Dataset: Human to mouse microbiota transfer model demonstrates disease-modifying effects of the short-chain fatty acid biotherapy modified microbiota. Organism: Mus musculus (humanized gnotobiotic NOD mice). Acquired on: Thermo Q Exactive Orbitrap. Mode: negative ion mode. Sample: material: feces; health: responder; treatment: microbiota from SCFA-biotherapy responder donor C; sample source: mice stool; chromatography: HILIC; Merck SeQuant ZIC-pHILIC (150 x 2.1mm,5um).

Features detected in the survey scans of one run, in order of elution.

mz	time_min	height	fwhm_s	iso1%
188.0362	11.35	3.1e5	13	-
292.0823	11.37	3.8e5	22	-
294.0612	11.37	3.8e5	21	-
385.0813	11.37	2.9e5	15	-
365.1350	11.38	4.2e5	23	-
343.1141	11.38	3.1e5	11	-
350.1202	11.40	1.4e6	32	-
244.0824	11.40	9.2e5	61	-
320.0985	11.40	6.5e5	33	-
193.0172	11.40	5.7e5	13	-
184.0729	11.40	3.8e5	14	-
355.1016	11.40	3.4e5	24	-
150.0409	11.40	3.3e5	22	-
364.1208	11.40	2.7e5	35	-
300.1206	11.41	1.7e6	28	-
322.1011	11.41	3.0e5	16	-
282.0288	11.43	8.3e5	15	-
219.0874	11.43	5.4e5	21	-
177.0287	11.43	3.7e5	14	-
510.1823	11.43	2.7e5	21	-
172.0979	11.44	2.6e6	37	-
185.0931	11.44	6.1e5	24	-
278.1244	11.44	5.9e5	15	-
257.0664	11.46	9.3e5	39	-
325.1528	11.46	4.2e5	41	-
314.0869	11.46	3.8e5	55	-
250.0932	11.46	3.0e5	15	-
292.1046	11.47	2.5e6	21	-
313.1033	11.49	5.2e5	30	-
389.1728	11.49	5.0e5	17	32
275.0890	11.49	4.8e5	42	-
187.0248	11.49	3.3e5	22	-
270.1099	11.49	3.2e5	19	-
327.0718	11.51	1.0e6	17	-
236.0233	11.51	3.6e5	13	-
121.0294	11.51	3.1e5	28	-
239.0677	11.52	4.6e5	16	-
223.0459	11.52	3.5e5	14	-
292.0498	11.54	9.2e5	15	-
228.0990	11.54	8.7e5	17	-
267.0474	11.54	8.6e5	16	-
186.0768	11.54	7.7e5	45	-
218.0758	11.54	6.7e5	16	-
203.0132	11.54	4.2e5	14	-
222.0696	11.54	3.3e5	24	-
386.0935	11.54	2.9e5	18	-
217.0183	11.54	2.8e5	16	-
264.0606	11.55	1.2e6	40	-
172.0615	11.55	9.8e5	20	-
286.0422	11.55	3.8e5	27	-
184.0978	11.55	2.8e5	19	-
259.1299	11.57	2.4e6	19	10
514.3243	11.57	2.4e6	27	35
170.0571	11.57	2.8e5	14	-
202.0357	11.58	1.6e6	14	-
176.0564	11.58	1.0e6	32	-
197.0455	11.58	1.0e6	19	-
740.4930	11.58	7.7e5	26	36
343.1625	11.60	1.4e6	17	15
225.0645	11.60	1.0e6	18	-
146.9660	11.60	4.4e5	15	-
216.1135	11.61	2.1e6	17	-
175.0612	11.61	1.3e6	40	-
171.0411	11.61	1.2e6	22	-
301.0505	11.61	6.4e5	17	-
198.0884	11.61	6.0e5	20	-
234.0773	11.61	2.9e5	14	-
263.0231	11.61	2.9e5	48	-
256.1667	11.63	4.3e5	15	-
346.0802	11.63	4.0e5	10	-
358.0978	11.63	4.0e5	12	-
228.0514	11.63	3.6e5	41	-
293.0732	11.63	3.2e5	19	-
265.0569	11.63	2.8e5	15	-
187.1088	11.64	1.3e6	16	-
445.1134	11.64	6.2e5	17	33
321.0612	11.64	3.9e5	22	-
391.1253	11.64	3.8e5	21	-
253.0355	11.66	9.7e5	17	-
129.0193	11.66	9.1e5	18	-
160.0978	11.66	3.5e5	16	-
147.0298	11.67	1.3e6	16	-
193.0716	11.67	4.9e5	36	-
238.0954	11.67	4.4e5	18	-
249.1092	11.67	4.3e5	15	-
138.0674	11.67	3.8e5	13	-
215.0562	11.69	2.9e6	17	9
128.0351	11.69	2.6e6	20	-
220.0825	11.69	7.4e5	22	-
284.0773	11.69	5.3e5	49	-
202.1196	11.69	5.1e5	17	-
167.0349	11.69	3.5e5	16	-
138.0559	11.69	3.3e5	48	-
320.0781	11.69	2.9e5	29	-
372.1411	11.69	2.7e5	14	-
376.1145	11.70	3.4e5	39	-
272.0891	11.72	2.7e6	18	13
100.0403	11.72	3.0e5	31	-
415.1749	11.73	4.4e5	41	-
165.0556	11.73	4.1e5	76	-
206.0816	11.73	3.0e5	16	-
282.0975	11.73	2.9e5	64	-
256.0593	11.75	5.7e5	16	-
343.0627	11.75	3.1e5	43	-
141.0557	11.75	2.8e5	20	-
172.9914	11.77	8.4e5	16	-
511.1776	11.77	4.0e5	27	-
153.5410	11.77	4.0e5	13	-
87.0086	11.77	3.8e5	41	-
396.1151	11.77	2.9e5	19	-
225.0990	11.78	1.0e6	14	-
133.0506	11.78	9.8e5	25	-
259.0394	11.78	2.9e5	15	-
267.0722	11.80	2.4e6	18	-
273.1091	11.80	1.4e6	22	-
274.1409	11.80	1.3e6	18	17
347.1468	11.80	5.8e5	18	-
293.0882	11.80	5.2e5	76	-
213.0238	11.80	3.2e5	13	-
251.0559	11.80	2.9e5	48	-
115.0399	11.80	2.9e5	22	-
153.0391	11.81	2.9e6	16	-
269.0780	11.81	4.0e5	16	-
191.0195	11.81	3.3e5	30	-
173.0079	11.83	2.0e6	15	-
185.0453	11.83	7.1e5	19	-
349.1619	11.83	4.5e5	16	-
289.0560	11.83	2.9e5	22	-
235.0084	11.84	3.7e5	17	-
123.0451	11.84	3.7e5	24	-
345.0979	11.84	3.4e5	16	-
152.0232	11.84	3.0e5	17	-
213.0005	11.86	1.0e6	13	-
329.1475	11.86	7.8e5	17	-
178.0437	11.86	4.5e5	16	-
344.0808	11.86	3.2e5	19	-
308.0880	11.86	3.2e5	11	-
319.1147	11.87	1.1e6	16	-
276.1086	11.87	8.3e5	98	-
298.1050	11.87	4.6e5	33	-
373.1732	11.87	4.6e5	73	-
152.9957	11.87	3.5e5	16	-
277.0385	11.87	3.3e5	15	-
217.0354	11.87	3.1e5	35	-
258.1096	11.89	4.3e5	42	-
299.0998	11.90	2.9e6	26	13
220.0395	11.90	2.0e6	14	-
431.0822	11.90	8.2e5	25	-
226.0388	11.90	5.3e5	14	-
326.0601	11.90	3.5e5	12	-
371.1441	11.90	3.4e5	32	-
150.0172	11.90	3.0e5	54	-
453.1497	11.90	2.9e5	25	-
251.0773	11.92	1.6e6	50	-
221.0234	11.92	7.1e5	34	-
304.0535	11.92	4.3e5	10	-
317.0816	11.93	1.0e6	16	-
237.0615	11.93	5.8e5	20	-
312.0700	11.95	1.7e6	23	14
232.0284	11.95	5.0e5	18	-
204.0373	11.95	4.3e5	11	-
220.0614	11.95	4.2e5	19	-
311.1367	11.95	4.1e5	15	-
243.0254	11.96	1.9e6	15	-
234.0379	11.96	7.9e5	23	-
304.0407	11.96	4.2e5	16	-
396.0517	11.96	3.1e5	24	-
494.1272	11.96	2.8e5	12	-
250.0390	11.98	9.8e5	15	-
374.0700	11.98	7.2e5	18	-
121.0506	11.98	4.0e5	16	-
351.0890	11.98	3.3e5	39	-
370.9710	11.98	3.3e5	10	-
363.1084	11.98	3.2e5	12	-
176.0352	11.99	9.3e5	16	-
330.9788	11.99	5.4e5	15	-
174.0852	11.99	4.8e5	19	-
364.1136	11.99	4.5e5	15	-
135.0450	11.99	3.5e5	22	-
209.0665	12.01	1.4e6	42	-
308.9967	12.01	1.0e6	15	-
173.0568	12.01	6.5e5	20	-
425.1672	12.01	3.7e5	15	-
223.0435	12.01	2.9e5	24	-
178.0508	12.02	7.2e5	16	-
290.0541	12.02	4.9e5	18	-
334.0518	12.02	4.2e5	21	-
331.1019	12.02	2.9e5	7	-
241.0715	12.02	2.9e5	86	-
205.0348	12.04	8.0e5	18	-
271.0935	12.04	6.2e5	28	-
399.0821	12.04	3.6e5	18	-
146.0822	12.04	3.0e5	29	-
283.0392	12.05	1.9e6	15	28
213.0769	12.05	3.2e5	54	-
208.0606	12.05	3.2e5	91	-
276.0500	12.05	2.9e5	18	-
222.0402	12.07	2.6e6	17	-
329.1117	12.07	8.1e5	32	-
89.0241	12.07	6.8e5	22	-
252.0488	12.07	3.8e5	25	-
255.0503	12.07	3.6e5	27	-
243.0621	12.07	3.5e5	20	-
187.0610	12.09	7.1e5	25	-
160.0402	12.09	5.5e5	19	-
132.0301	12.09	3.2e5	16	-
293.0453	12.09	3.0e5	17	-
258.1822	12.10	3.1e5	28	-
387.0839	12.10	2.8e5	12	-
323.0837	12.12	3.0e6	17	15
161.0091	12.12	3.5e5	13	-
207.0387	12.12	3.2e5	15	-
209.0569	12.12	3.1e5	22	-
255.1349	12.13	2.7e6	15	-
244.0461	12.13	1.8e6	14	11
243.1237	12.13	1.3e6	48	-
231.0873	12.13	1.1e6	67	-
119.0482	12.13	6.2e5	15	-
149.0567	12.13	5.1e5	16	-
277.1164	12.13	4.7e5	15	-
370.1354	12.13	4.2e5	25	-
274.1051	12.13	3.3e5	22	-
337.0954	12.13	3.1e5	20	-
157.0618	12.13	3.0e5	21	-
451.0323	12.13	3.0e5	23	-
225.0496	12.13	2.9e5	17	-
316.1155	12.15	1.3e6	28	-
119.0348	12.15	1.0e6	26	-
353.1464	12.15	4.9e5	28	-
407.0677	12.15	4.4e5	26	-
204.0294	12.16	2.0e6	19	-
203.0672	12.16	1.6e6	21	-
162.0308	12.16	1.1e6	21	-
345.0652	12.16	8.3e5	18	-
185.0567	12.16	5.5e5	18	-
268.0942	12.16	3.2e5	24	-
387.0798	12.16	3.1e5	15	-
237.0878	12.16	3.0e5	18	-
206.0668	12.16	3.0e5	25	-
150.0554	12.16	2.9e5	48	-
140.0353	12.16	2.8e5	23	-
239.1035	12.18	1.4e6	19	-
190.0543	12.18	8.3e5	19	-
240.0874	12.18	5.7e5	25	-
244.0937	12.18	5.2e5	28	-
385.0600	12.18	5.0e5	16	-
256.1384	12.18	3.9e5	16	-
356.9037	12.18	3.3e5	77	-
284.0547	12.18	3.3e5	15	-
149.0276	12.18	3.1e5	8	-
179.0829	12.18	3.1e5	13	-
372.0254	12.19	5.8e5	15	-
276.9917	12.19	3.7e5	20	-
159.0298	12.19	3.7e5	21	-
239.0669	12.19	3.4e5	21	-
203.0925	12.21	1.3e6	38	-
386.1311	12.21	4.8e5	19	-
233.0276	12.21	4.7e5	15	-
328.1161	12.21	4.0e5	17	-
387.1402	12.21	3.8e5	35	-
338.0951	12.21	3.4e5	15	-
410.0453	12.21	3.3e5	34	-
180.0523	12.21	3.1e5	16	-
145.9786	12.21	2.8e5	64	-
316.0663	12.22	1.5e6	22	-
227.0560	12.22	1.4e6	23	-
128.0716	12.22	1.3e6	16	-
218.9944	12.22	4.1e5	12	-
216.1239	12.22	3.8e5	17	-
201.0874	12.22	3.2e5	17	-
226.0350	12.22	3.0e5	23	-
237.0399	12.22	2.8e5	26	-
145.0617	12.24	7.4e5	17	-
431.0236	12.24	6.7e5	51	-
338.0484	12.24	4.0e5	20	-
269.1257	12.24	3.6e5	19	-
389.1667	12.24	2.9e5	37	-
190.0720	12.25	2.4e6	21	-
171.0275	12.25	1.2e6	16	-
308.1016	12.25	6.2e5	19	-
395.1198	12.25	5.6e5	24	-
211.0196	12.25	4.8e5	14	-
96.9881	12.25	4.7e5	68	-
170.9967	12.25	3.3e5	14	-
555.1344	12.25	3.1e5	11	-
409.0418	12.27	2.1e6	51	-
569.1144	12.27	6.4e5	16	32
149.0330	12.27	5.3e5	12	-
295.0876	12.28	1.0e6	19	-
333.1458	12.28	7.5e5	15	-
383.0245	12.28	4.7e5	17	-
385.0235	12.28	3.6e5	20	-
381.0278	12.30	8.8e5	18	-
268.0129	12.30	3.8e5	19	-
143.0461	12.30	3.7e5	19	-
287.1369	12.30	3.0e5	14	-
471.0153	12.31	3.0e5	38	-
275.0769	12.33	2.7e6	21	-
272.1248	12.33	1.5e6	15	-
215.0926	12.33	1.0e6	58	-
219.0508	12.33	6.5e5	20	-
233.0778	12.33	5.2e5	10	-
124.0015	12.33	4.2e5	87	-
259.0716	12.33	3.4e5	17	-
115.0399	12.33	2.8e5	57	-
215.0561	12.34	2.1e6	19	14
440.8593	12.34	3.6e5	35	-
261.0975	12.34	3.5e5	20	-
219.0317	12.34	3.3e5	10	-
376.1147	12.34	3.2e5	16	-
209.0123	12.34	3.1e5	28	-
294.1080	12.34	2.9e5	18	-
323.0991	12.36	2.1e6	96	-
239.1148	12.36	1.1e6	17	-
210.0773	12.36	7.7e5	28	-
268.9242	12.36	6.9e5	60	-
320.0986	12.36	6.5e5	41	-
397.1614	12.36	4.3e5	27	-
207.0080	12.36	3.6e5	13	-
256.0713	12.36	3.4e5	29	-
160.0614	12.37	2.0e6	19	-
145.9835	12.37	8.5e5	95	-
322.1152	12.37	3.1e5	28	-
276.0801	12.37	3.0e5	14	-
135.5350	12.37	2.9e5	19	-
122.0854	12.39	1.5e6	15	-
248.0595	12.39	4.7e5	37	-
282.0599	12.39	4.5e5	28	-
204.0512	12.40	8.4e5	26	-
401.1670	12.40	4.0e5	11	-
167.9608	12.40	3.0e5	79	-
355.1622	12.40	2.8e5	7	-
171.0410	12.42	2.8e6	22	-
200.0563	12.42	1.8e6	20	-
400.8673	12.42	1.3e6	62	-
205.0827	12.42	6.7e5	24	-
188.0927	12.42	3.8e5	55	-
396.0516	12.42	3.0e5	16	-
216.0987	12.43	1.1e6	22	-
152.9862	12.43	6.0e5	12	-
181.0176	12.43	5.0e5	14	-
345.0801	12.43	3.7e5	78	-
467.1398	12.43	2.9e5	21	-
361.1256	12.45	8.6e5	43	28
114.0196	12.45	4.4e5	15	-
193.0231	12.45	4.1e5	22	-
276.0493	12.45	3.6e5	42	-
122.9750	12.45	3.3e5	43	-
173.0454	12.45	3.1e5	25	-
309.0611	12.45	2.9e5	15	-
233.1029	12.46	1.4e6	42	-
187.1087	12.46	1.4e6	15	-
324.1023	12.46	3.0e5	63	-
150.0420	12.48	2.9e6	16	-
334.8960	12.48	2.1e6	66	-
278.0881	12.48	1.1e6	26	-
312.9142	12.48	1.0e6	68	-
264.0601	12.48	6.9e5	17	-
305.0505	12.48	3.2e5	17	-
212.0165	12.48	2.9e5	18	-
335.0558	12.48	2.8e5	13	-
563.1399	12.49	2.2e6	26	32
242.1145	12.49	2.1e6	19	-
283.0680	12.49	8.4e5	14	-
189.9427	12.49	4.2e5	50	-
240.0509	12.49	3.2e5	10	-
209.0910	12.49	2.8e5	15	-
180.0777	12.51	1.9e6	25	-
228.0989	12.51	1.4e6	19	-
585.1218	12.51	4.5e5	26	-
317.0992	12.51	3.2e5	34	-
316.1515	12.51	3.1e5	24	-
364.1169	12.51	3.0e5	8	-
202.0356	12.53	6.2e5	14	-
185.0123	12.53	5.4e5	13	-
338.1105	12.53	5.2e5	19	-
365.1357	12.53	4.5e5	18	-
228.9569	12.53	4.4e5	88	-
197.0559	12.53	3.8e5	37	-
236.0773	12.53	3.2e5	27	-
102.9898	12.53	2.8e5	79	-
172.0240	12.54	8.1e5	16	-
202.0601	12.54	6.4e5	28	-
203.9970	12.54	4.1e5	19	-
272.9216	12.56	1.1e6	71	-
136.0879	12.56	9.8e5	22	-
315.0869	12.56	4.2e5	33	-
250.0813	12.56	3.5e5	17	-
227.0667	12.56	3.5e5	48	-
264.0966	12.56	3.3e5	15	-
250.9395	12.56	3.3e5	65	-
210.0878	12.56	3.0e5	17	-
344.0813	12.56	2.8e5	26	-
258.0979	12.57	1.1e6	49	-
356.1208	12.57	1.1e6	26	-
261.0873	12.57	8.3e5	17	-
304.0490	12.57	7.3e5	14	-
243.0985	12.57	4.1e5	64	-
200.0676	12.59	2.2e6	17	-
191.0196	12.59	2.0e6	15	-
